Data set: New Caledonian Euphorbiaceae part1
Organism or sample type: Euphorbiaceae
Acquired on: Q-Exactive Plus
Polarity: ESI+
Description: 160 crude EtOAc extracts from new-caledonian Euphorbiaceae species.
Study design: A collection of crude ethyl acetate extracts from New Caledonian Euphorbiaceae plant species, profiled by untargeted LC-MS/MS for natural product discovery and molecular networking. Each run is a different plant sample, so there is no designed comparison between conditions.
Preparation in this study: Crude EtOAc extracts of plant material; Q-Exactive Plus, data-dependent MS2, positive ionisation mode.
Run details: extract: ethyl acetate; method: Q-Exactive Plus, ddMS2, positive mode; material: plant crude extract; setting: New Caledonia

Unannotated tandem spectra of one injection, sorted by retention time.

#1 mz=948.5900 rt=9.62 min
Mass	norm. int.
507.2399	65
535.2354	118
536.2381	95
537.2473	47
549.2499	75
550.2510	39
567.2624	106
568.2665	97
595.2556	146
596.2590	93
609.2706	881
610.2737	525
611.2794	65
651.2797	26
668.2852	229
669.2913	1000
670.2947	514
671.2974	66

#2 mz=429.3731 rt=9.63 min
Mass	norm. int.
57.0707	180
64.0113	69
69.0706	47
71.0862	136
81.0705	52
85.1017	82
95.0862	54
109.1013	36
149.0962	116
163.1118	177
164.0834	61
165.0912	1000
166.0950	46
175.1119	58
177.0911	118
191.1068	133
205.1226	129
219.1379	56

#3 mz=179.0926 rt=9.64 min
Mass	norm. int.
56.0138	295
68.0499	56
95.0607	259
96.0558	25
97.0400	179
110.0714	76
111.0918	25
112.0868	24
120.0556	45
136.0870	101
137.0821	1000
138.1019	89
161.0820	56
161.1321	25
162.1026	62
179.0943	129

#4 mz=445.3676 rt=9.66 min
Mass	norm. int.
55.0549	338
57.0706	922
69.0704	1000
71.0860	502
81.0703	500
83.0860	753
85.1017	331
93.0701	295
95.0858	575
97.1015	588
107.0858	297
109.1010	369
111.1167	331
121.1012	265
137.0597	599
139.0754	984
151.0747	326
165.0904	366

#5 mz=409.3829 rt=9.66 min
Mass	norm. int.
69.0706	201
81.0703	676
83.0859	138
95.0859	1000
107.0854	269
109.1013	484
119.0854	153
121.1013	296
123.1168	368
133.1010	133
135.1166	350
137.1326	608
147.1167	168
149.1323	335
161.1321	158
163.1479	156
175.1479	135
189.1634	141

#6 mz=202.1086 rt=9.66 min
Mass	norm. int.
68.0502	20
79.0295	39
93.0450	43
95.0607	27
119.0606	28
120.0557	143
121.0640	43
134.0714	29
145.1013	25
159.1166	22
161.0820	1000
162.0867	48
179.0926	59
202.1089	132

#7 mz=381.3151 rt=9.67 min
Mass	norm. int.
69.0704	122
81.0704	180
95.0858	329
97.1016	95
107.0855	82
109.1014	304
111.1170	129
121.1011	79
123.1167	255
135.0803	112
137.1324	172
149.1323	84
161.0958	289
163.1115	1000
163.1481	125
175.1114	201
189.1273	371
381.3149	421

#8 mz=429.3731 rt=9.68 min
Mass	norm. int.
57.0705	161
64.0069	53
69.0705	36
71.0861	134
81.0703	46
85.1016	80
95.0858	60
109.1014	41
149.0958	110
163.1115	158
164.0831	93
165.0909	1000
166.0942	51
175.1115	60
177.0908	122
191.1064	135
205.1220	129
219.1377	46

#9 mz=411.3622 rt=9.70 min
Mass	norm. int.
55.0549	219
57.0705	187
69.0704	414
71.0860	159
81.0703	270
83.0859	1000
95.0858	191
97.0651	464
97.1014	159
107.0858	83
109.0650	377
109.1013	93
123.1168	85
135.1171	97
161.0963	102
163.1482	79
175.1118	90
411.3620	290

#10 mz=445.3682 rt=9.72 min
Mass	norm. int.
55.0548	198
57.0706	505
69.0705	700
71.0861	336
81.0704	499
83.0859	509
85.1015	199
93.0700	261
95.0860	387
97.1015	404
107.0859	261
109.1015	292
111.1170	235
121.1013	198
137.0593	216
139.0752	1000
163.1479	198
165.0549	239

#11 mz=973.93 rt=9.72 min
Mass	norm. int.
486.4669	787
487.4702	1000
488.4733	237

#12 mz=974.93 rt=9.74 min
Mass	norm. int.
486.4669	472
487.4703	1000
488.4734	649
489.4767	101

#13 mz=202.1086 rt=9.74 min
Mass	norm. int.
68.0500	22
79.0296	53
93.0451	61
95.0604	22
119.0604	33
120.0556	155
121.0637	48
134.0713	39
145.1011	21
161.0820	1000
162.0869	43
175.0977	24
179.0927	56
202.1086	130

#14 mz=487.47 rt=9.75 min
Mass	norm. int.
95.0858	17
109.1014	16
137.1328	7
444.4199	57
445.4237	36
487.4698	1000

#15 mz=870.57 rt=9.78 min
Mass	norm. int.
459.2169	158
460.2238	73
461.2318	33
492.2517	39
505.2200	27
519.2382	87
520.2438	24
531.2391	55
532.2452	46
533.2545	1000
560.2401	25
577.2445	26
591.2591	30
592.2675	340
593.2753	934

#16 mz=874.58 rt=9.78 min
Mass	norm. int.
459.2190	41
460.2217	135
461.2269	141
462.2330	74
463.2370	27
493.2552	43
520.2421	50
521.2464	53
522.2490	27
533.2545	291
534.2581	875
535.2612	862
536.2639	174
592.2693	48
593.2734	407
594.2780	1000
595.2820	991
596.2853	224

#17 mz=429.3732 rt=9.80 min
Mass	norm. int.
57.0707	171
69.0706	36
71.0862	130
81.0705	52
85.1017	74
95.0860	63
109.1016	38
149.0963	103
163.1119	163
164.0835	86
165.0912	1000
166.0943	55
175.1119	58
177.0912	134
187.1121	31
191.1068	123
205.1224	117
219.1383	44

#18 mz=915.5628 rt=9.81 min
Mass	norm. int.
459.2184	123
475.2100	137
503.2501	139
531.2402	618
532.2430	165
533.2595	118
535.2341	142
548.2404	132
549.2501	948
550.2546	176
577.2451	1000
578.2477	186
591.2609	408
592.2653	145
608.2639	362
609.2706	703
610.2761	107
637.2663	344

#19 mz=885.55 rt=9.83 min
Mass	norm. int.
69.0707	80
475.2105	218
501.2337	141
503.2512	275
519.2452	135
530.2298	64
531.2439	75
534.2252	69
535.2350	197
546.2294	107
547.2360	1000
548.2404	214
549.2521	406
575.2313	124
579.2654	140
593.2386	67
607.2575	374
608.2652	390

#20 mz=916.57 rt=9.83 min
Mass	norm. int.
475.2116	199
476.2187	200
531.2413	723
532.2450	422
533.2595	154
535.2352	176
548.2427	139
549.2515	1000
550.2551	520
577.2466	966
578.2498	527
591.2625	468
592.2662	355
608.2641	350
609.2717	860
610.2759	405
637.2683	283
638.2702	201

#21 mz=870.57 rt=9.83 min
Mass	norm. int.
459.2194	161
460.2263	67
461.2336	33
492.2545	38
505.2216	27
519.2409	88
520.2466	28
531.2416	57
532.2480	43
533.2570	1000
560.2433	24
577.2469	27
591.2619	24
592.2704	348
593.2782	948

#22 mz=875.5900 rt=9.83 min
Mass	norm. int.
459.2194	37
460.2229	91
461.2272	131
462.2335	94
463.2403	41
493.2569	35
494.2572	34
521.2479	47
533.2565	128
534.2601	542
535.2633	846
536.2661	568
537.2692	98
593.2744	156
594.2797	580
595.2836	1000
596.2865	739
597.2923	123

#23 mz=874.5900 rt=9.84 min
Mass	norm. int.
459.2200	48
460.2230	147
461.2279	135
462.2337	85
463.2418	29
492.2526	28
493.2558	41
520.2437	47
521.2449	48
533.2565	318
534.2599	867
535.2630	861
536.2661	160
592.2696	56
593.2754	426
594.2801	1000
595.2840	979
596.2865	225

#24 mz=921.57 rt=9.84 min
Mass	norm. int.
475.2117	251
476.2180	478
477.2261	214
520.2521	178
535.2332	338
536.2399	469
537.2490	202
547.2376	256
548.2395	526
549.2517	602
550.2568	659
551.2600	194
580.2685	279
582.2455	228
607.2593	275
608.2637	1000
609.2679	962
610.2716	255

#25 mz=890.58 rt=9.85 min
Mass	norm. int.
477.2216	351
503.2451	337
504.2503	675
505.2524	641
516.2486	339
522.2640	374
532.2445	871
533.2476	913
549.2491	441
550.2546	913
551.2593	1000
552.2628	354
560.2389	451
561.2429	489
592.2651	469
593.2686	542
610.2753	738
611.2787	851

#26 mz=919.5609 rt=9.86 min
Mass	norm. int.
64.0106	143
475.2114	371
476.2180	163
519.2457	203
521.2106	129
535.2337	443
547.2342	460
548.2410	267
549.2509	656
550.2569	134
565.2475	148
575.2281	161
579.2504	204
581.2389	275
593.2403	180
607.2556	562
608.2629	1000
609.2694	188

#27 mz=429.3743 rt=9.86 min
Mass	norm. int.
57.0706	164
69.0706	44
71.0861	129
81.0703	62
85.1015	76
95.0858	67
109.1013	43
149.0959	93
163.1117	159
164.0829	68
165.0909	1000
166.0945	63
175.1117	55
177.0908	121
191.1065	125
205.1225	139
219.1376	47
415.1479	60

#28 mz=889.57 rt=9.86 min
Mass	norm. int.
476.2141	327
503.2439	512
504.2481	750
516.2476	345
522.2627	388
531.2397	499
532.2424	927
533.2477	305
549.2484	673
550.2534	1000
551.2581	500
559.2337	291
560.2371	528
591.2604	286
592.2638	641
609.2691	541
610.2735	827
611.2764	287

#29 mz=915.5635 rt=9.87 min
Mass	norm. int.
475.2106	156
476.2177	118
503.2481	126
531.2399	821
532.2449	186
533.2576	125
535.2347	170
548.2417	153
549.2506	934
550.2534	213
577.2454	1000
578.2486	189
591.2610	490
592.2668	182
608.2639	336
609.2712	742
610.2770	119
637.2667	323

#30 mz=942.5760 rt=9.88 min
Mass	norm. int.
459.2183	719
460.2252	428
475.2121	385
505.2221	340
519.2433	792
520.2471	300
531.2408	1000
532.2487	331
533.2585	793
535.2333	542
547.2349	526
549.2515	377
575.2322	289
579.2234	656
591.2632	470
592.2693	940
607.2582	308
608.2636	878

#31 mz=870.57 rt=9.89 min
Mass	norm. int.
459.2181	165
460.2250	75
461.2334	35
491.2447	21
492.2531	43
505.2199	26
519.2393	90
520.2451	29
531.2400	69
532.2462	47
533.2554	1000
560.2419	22
577.2453	28
591.2599	30
592.2686	348
593.2765	945

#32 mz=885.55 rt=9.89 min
Mass	norm. int.
69.0705	72
475.2084	196
477.2287	77
501.2314	140
503.2505	262
519.2426	128
531.2422	82
533.2148	74
534.2249	76
535.2318	174
546.2267	109
547.2346	1000
548.2396	211
549.2507	401
575.2289	118
579.2645	119
607.2559	377
608.2631	416

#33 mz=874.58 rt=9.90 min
Mass	norm. int.
459.2191	52
460.2221	122
461.2271	128
462.2337	80
463.2382	30
493.2579	35
520.2422	53
521.2471	51
533.2551	285
534.2584	890
535.2617	853
536.2642	170
562.2493	27
592.2698	51
593.2740	406
594.2784	1000
595.2823	924
596.2849	230

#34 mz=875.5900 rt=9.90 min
Mass	norm. int.
460.2217	97
461.2258	132
462.2316	106
463.2375	55
493.2558	31
520.2415	39
521.2467	49
522.2498	40
533.2552	145
534.2585	585
535.2616	883
536.2645	586
537.2677	80
593.2733	172
594.2780	611
595.2817	1000
596.2850	739
597.2881	142

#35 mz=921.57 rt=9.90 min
Mass	norm. int.
475.2140	245
476.2158	408
477.2260	181
535.2346	283
536.2372	475
537.2438	190
547.2350	230
548.2382	484
549.2482	624
550.2540	743
551.2604	220
576.2316	200
580.2690	179
581.2458	202
607.2544	232
608.2607	837
609.2656	1000
610.2709	310

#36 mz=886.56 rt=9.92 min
Mass	norm. int.
475.2112	339
477.2270	163
485.2346	139
503.2464	602
515.2454	226
521.2600	311
531.2396	741
535.2331	215
547.2341	388
548.2406	326
549.2498	1000
550.2563	195
559.2340	426
577.2454	124
591.2606	496
607.2551	144
608.2626	378
609.2704	729

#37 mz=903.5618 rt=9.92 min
Mass	norm. int.
459.2193	557
460.2250	360
519.2414	958
520.2473	393
531.2405	775
532.2480	248
533.2568	751
537.2527	614
547.2355	395
565.2446	657
581.2404	298
582.2470	291
591.2601	458
592.2693	1000
593.2437	447
597.2723	651
607.2573	193
625.2631	485

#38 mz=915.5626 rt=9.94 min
Mass	norm. int.
475.2115	164
476.2185	107
503.2501	93
531.2394	525
532.2447	138
535.2338	186
548.2412	130
549.2500	1000
550.2521	202
577.2446	968
578.2466	185
591.2601	323
592.2665	104
608.2628	331
609.2704	752
610.2738	128
637.2654	314
638.2670	76

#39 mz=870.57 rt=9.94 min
Mass	norm. int.
459.2177	157
460.2246	67
461.2318	28
492.2522	39
505.2197	27
519.2388	88
520.2448	25
531.2397	55
532.2457	40
533.2549	1000
560.2415	23
577.2452	28
591.2598	28
592.2681	343
593.2759	945

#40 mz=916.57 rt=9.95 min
Mass	norm. int.
475.2091	167
476.2180	207
531.2391	414
532.2420	255
535.2321	164
548.2376	105
549.2494	1000
550.2525	543
577.2442	920
578.2476	552
591.2604	268
592.2650	226
593.2731	101
608.2626	344
609.2692	787
610.2742	420
637.2651	299
638.2682	169

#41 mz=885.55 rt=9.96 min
Mass	norm. int.
475.2072	188
477.2264	63
501.2324	112
503.2494	252
519.2438	142
531.2418	81
533.2143	64
535.2312	175
546.2260	115
547.2336	1000
548.2391	235
549.2495	338
575.2278	118
579.2641	99
593.2375	67
606.2466	68
607.2543	375
608.2623	332

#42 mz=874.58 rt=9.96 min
Mass	norm. int.
459.2182	49
460.2216	126
461.2266	130
462.2324	78
493.2545	38
506.2197	27
520.2415	45
521.2451	47
533.2547	307
534.2580	888
535.2609	832
536.2640	174
562.2502	29
592.2683	49
593.2734	393
594.2778	1000
595.2817	965
596.2844	219

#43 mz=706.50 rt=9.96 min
Mass	norm. int.
57.0707	60
383.1401	108
439.2033	537
440.2067	45
479.3512	24
495.2659	1000
496.2689	110
551.3293	106

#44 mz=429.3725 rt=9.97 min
Mass	norm. int.
57.0705	177
64.0467	78
69.0704	40
71.0861	157
81.0703	56
85.1016	84
95.0858	77
149.0960	98
163.1116	166
164.0830	83
165.0908	1000
166.0942	58
175.1119	53
177.0910	135
191.1064	120
205.1221	129
219.1375	52
415.1484	72

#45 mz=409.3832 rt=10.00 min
Mass	norm. int.
69.0705	229
81.0704	528
95.0860	1000
107.0858	253
109.1015	744
111.1171	196
121.1014	373
123.1170	393
135.1170	337
137.1325	694
147.1170	190
149.1325	355
161.1325	197
177.1640	172
191.1797	163
203.1792	213
231.2105	227
271.2416	185

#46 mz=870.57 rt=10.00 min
Mass	norm. int.
459.2179	162
460.2246	70
461.2328	36
492.2527	41
505.2199	25
519.2391	85
520.2444	27
531.2399	64
532.2462	45
533.2554	1000
560.2419	25
577.2451	28
591.2601	30
592.2686	350
593.2764	946

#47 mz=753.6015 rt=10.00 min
Mass	norm. int.
194.1276	24
397.2725	99
465.3335	219
479.3463	73
497.3605	1000
498.3624	120
653.5114	48
721.5720	60
753.6027	144

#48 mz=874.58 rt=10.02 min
Mass	norm. int.
69.0698	32
459.2183	38
460.2207	146
461.2268	132
462.2320	82
463.2418	29
493.2558	44
520.2392	49
521.2430	55
533.2543	342
534.2576	877
535.2605	870
536.2629	207
592.2654	58
593.2732	427
594.2775	1000
595.2812	988
596.2837	250

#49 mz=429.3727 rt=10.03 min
Mass	norm. int.
57.0706	185
69.0704	48
71.0861	155
81.0704	53
85.1016	79
95.0859	65
109.1015	42
149.0960	100
163.1117	172
164.0832	77
165.0910	1000
166.0945	68
175.1112	42
177.0911	129
191.1067	137
205.1223	133
219.1377	63
311.2940	43

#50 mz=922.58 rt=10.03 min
Mass	norm. int.
473.2331	356
474.2368	187
485.2344	215
513.2291	181
514.2345	179
515.2429	379
516.2475	222
531.2396	373
532.2432	228
533.2538	276
559.2341	339
825.5303	457
826.5342	612
843.5413	757
844.5435	1000
845.5462	196
853.5248	267
854.5292	390

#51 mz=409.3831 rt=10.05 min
Mass	norm. int.
69.0704	193
81.0703	453
95.0858	1000
107.0859	291
109.1013	714
111.1171	177
119.0856	136
121.1012	371
123.1168	397
135.1168	341
137.1324	618
147.1168	182
149.1323	310
161.1323	142
163.1480	174
203.1789	180
231.2110	171
271.2418	148

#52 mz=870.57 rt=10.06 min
Mass	norm. int.
459.2171	171
460.2237	68
461.2323	41
492.2513	42
505.2198	28
519.2377	94
520.2433	23
531.2384	83
532.2441	45
533.2540	1000
560.2402	25
577.2438	30
591.2592	39
592.2670	360
593.2749	933

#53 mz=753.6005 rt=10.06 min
Mass	norm. int.
81.0702	38
107.0861	23
263.1601	78
345.2400	21
397.2723	134
465.3315	122
479.3465	69
496.3447	22
497.3596	1000
498.3620	113
623.5045	20
653.5035	65
721.5686	59
753.5963	110

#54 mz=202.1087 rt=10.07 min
Mass	norm. int.
79.0295	55
93.0451	65
95.0605	25
119.0603	22
120.0556	172
121.0638	44
134.0709	50
145.1012	23
159.1161	24
161.0820	1000
162.0873	51
175.0974	26
179.0925	66
202.1091	121

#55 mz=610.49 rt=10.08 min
Mass	norm. int.
57.0706	28
64.0016	26
69.0705	24
71.0861	21
95.0859	24
107.0857	21
111.0443	111
135.1166	35
145.1010	27
163.1118	46
165.0909	1000
166.0942	93
177.0910	28
181.1222	109
203.1065	55
205.1224	38
217.1223	62

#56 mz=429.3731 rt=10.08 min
Mass	norm. int.
57.0705	157
69.0704	54
71.0860	139
81.0703	49
85.1016	75
95.0855	55
109.1012	56
149.0959	83
163.1116	159
164.0831	105
165.0908	1000
166.0940	55
175.1113	55
177.0908	111
191.1063	124
205.1220	132
219.1383	51
311.2941	42

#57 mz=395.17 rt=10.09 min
Mass	norm. int.
57.0705	31
63.9059	60
63.9097	45
69.0705	25
81.0704	31
85.0652	26
95.0858	33
96.0813	26
98.0967	1000
99.0999	34
109.1013	33
147.1171	29
159.1167	26
182.1536	178
311.1168	533
312.1205	51
395.1736	26

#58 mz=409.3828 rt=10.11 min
Mass	norm. int.
69.0704	205
81.0703	649
83.0859	193
95.0858	1000
107.0856	303
109.1013	812
111.1170	190
121.1012	373
123.1170	394
135.1167	296
137.1322	496
147.1171	185
149.1321	363
161.1322	208
163.1478	278
203.1791	208
217.1950	208
409.3804	162

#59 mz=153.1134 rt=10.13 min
Mass	norm. int.
59.0611	86
68.0502	83
70.0657	170
71.0608	113
85.0765	107
95.0606	267
97.0762	76
109.0762	142
110.0714	142
111.0803	121
111.0919	300
112.0872	721
122.0712	60
126.1024	56
135.0915	69
136.0868	538
137.1070	46
153.1132	1000

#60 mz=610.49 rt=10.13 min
Mass	norm. int.
57.0705	31
69.0704	35
71.0860	36
83.0858	23
95.0857	31
109.1012	22
111.0442	108
135.1168	30
145.1010	22
163.1115	41
165.0908	1000
166.0942	78
177.0909	22
181.1220	115
203.1064	40
205.1217	24
217.1218	58
311.2941	33

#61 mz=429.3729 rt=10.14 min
Mass	norm. int.
57.0705	155
69.0705	35
71.0860	136
81.0702	63
85.1016	75
95.0856	67
109.1011	36
149.0959	101
163.1115	161
164.0832	77
165.0908	1000
166.0943	52
175.1111	43
177.0908	126
191.1068	121
205.1223	127
219.1373	48
311.2943	34

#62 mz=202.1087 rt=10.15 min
Mass	norm. int.
68.0500	25
79.0296	63
93.0451	60
95.0606	34
119.0607	23
120.0557	148
121.0636	45
134.0709	46
145.1010	30
161.0820	1000
162.0873	37
175.0978	25
179.0928	54
202.1096	111

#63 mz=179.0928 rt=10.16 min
Mass	norm. int.
56.0138	268
68.0499	51
95.0607	312
96.0559	27
97.0400	190
97.0762	70
110.0715	104
112.0871	27
120.0558	67
121.0760	27
136.0869	144
137.0821	1000
137.1060	35
138.1020	97
155.9747	25
161.0823	62
162.1022	47
179.0934	143

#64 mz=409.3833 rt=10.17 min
Mass	norm. int.
69.0705	255
81.0703	443
95.0858	1000
107.0859	278
109.1014	997
111.1172	187
121.1014	270
123.1168	423
135.1169	308
137.1324	501
147.1166	173
149.1322	392
161.1321	205
163.1481	186
191.1793	168
203.1795	278
205.1952	185
217.1950	179

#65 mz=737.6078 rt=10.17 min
Mass	norm. int.
74.0969	76
81.0701	49
83.0858	45
106.0365	21
107.0856	25
109.1011	35
165.0908	302
353.8730	25
357.2059	28
426.1201	22
481.3649	1000
482.3658	156
623.5016	359
624.5029	98
653.8890	23
737.5985	119

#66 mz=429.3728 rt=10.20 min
Mass	norm. int.
57.0706	203
69.0705	67
71.0861	147
81.0704	98
85.1015	85
95.0858	152
107.0858	43
109.1013	141
149.0960	105
163.1116	146
164.0832	94
165.0909	1000
166.0945	47
175.1117	51
177.0908	138
191.1064	130
205.1222	131
311.2936	60

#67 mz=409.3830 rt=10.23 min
Mass	norm. int.
69.0704	216
81.0702	580
95.0858	1000
107.0857	279
109.1013	802
121.1012	371
123.1168	456
135.1167	263
137.1323	552
147.1166	183
149.1322	324
161.1323	183
163.1479	271
175.1481	150
177.1637	170
191.1791	152
231.2104	197
409.3830	150

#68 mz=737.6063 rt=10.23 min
Mass	norm. int.
81.0701	45
93.0701	22
95.0858	47
107.0858	38
165.0910	215
165.1272	21
357.2058	61
480.3515	36
481.3647	1000
482.3673	122
623.5032	239
624.5034	44
737.6093	146

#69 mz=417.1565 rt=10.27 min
Mass	norm. int.
64.9350	10
65.9998	17
67.0752	7
85.0917	8
97.0943	8
98.0968	212
150.0671	31
151.0753	61
153.0553	10
182.1538	142
235.9811	7
236.0107	43
333.0965	8
336.1704	11
337.1794	9
338.1835	8
417.1569	1000

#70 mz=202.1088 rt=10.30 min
Mass	norm. int.
68.0500	28
79.0297	34
93.0452	51
119.0604	31
120.0557	141
121.0638	46
134.0709	37
145.1010	26
161.0820	1000
162.0873	43
175.0972	23
179.0922	42
202.1086	122

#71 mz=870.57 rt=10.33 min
Mass	norm. int.
64.0369	27
459.2176	178
460.2248	73
461.2321	39
491.2439	25
492.2523	45
505.2191	22
519.2385	93
520.2439	25
531.2388	69
532.2462	55
533.2549	1000
560.2435	25
565.2801	23
577.2454	31
591.2602	40
592.2678	355
593.2758	644

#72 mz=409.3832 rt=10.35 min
Mass	norm. int.
69.0704	228
81.0703	501
95.0859	1000
107.0858	255
109.1013	697
121.1012	359
123.1171	381
133.1013	164
135.1169	369
137.1323	646
147.1170	179
149.1324	372
161.1325	194
163.1481	176
175.1481	174
191.1788	178
231.2103	207
409.3831	172

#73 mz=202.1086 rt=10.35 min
Mass	norm. int.
68.0499	32
79.0295	44
93.0449	68
119.0606	51
120.0557	176
121.0633	47
134.0713	32
159.1167	31
161.0821	1000
162.0877	58
179.0928	74
202.1086	158

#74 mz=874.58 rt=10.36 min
Mass	norm. int.
69.0705	37
459.2163	47
460.2217	162
461.2265	161
462.2329	81
463.2400	37
493.2545	44
520.2416	52
521.2446	51
533.2543	352
534.2578	1000
535.2608	924
536.2641	204
592.2704	60
593.2725	369
594.2771	734
595.2815	722
596.2836	144
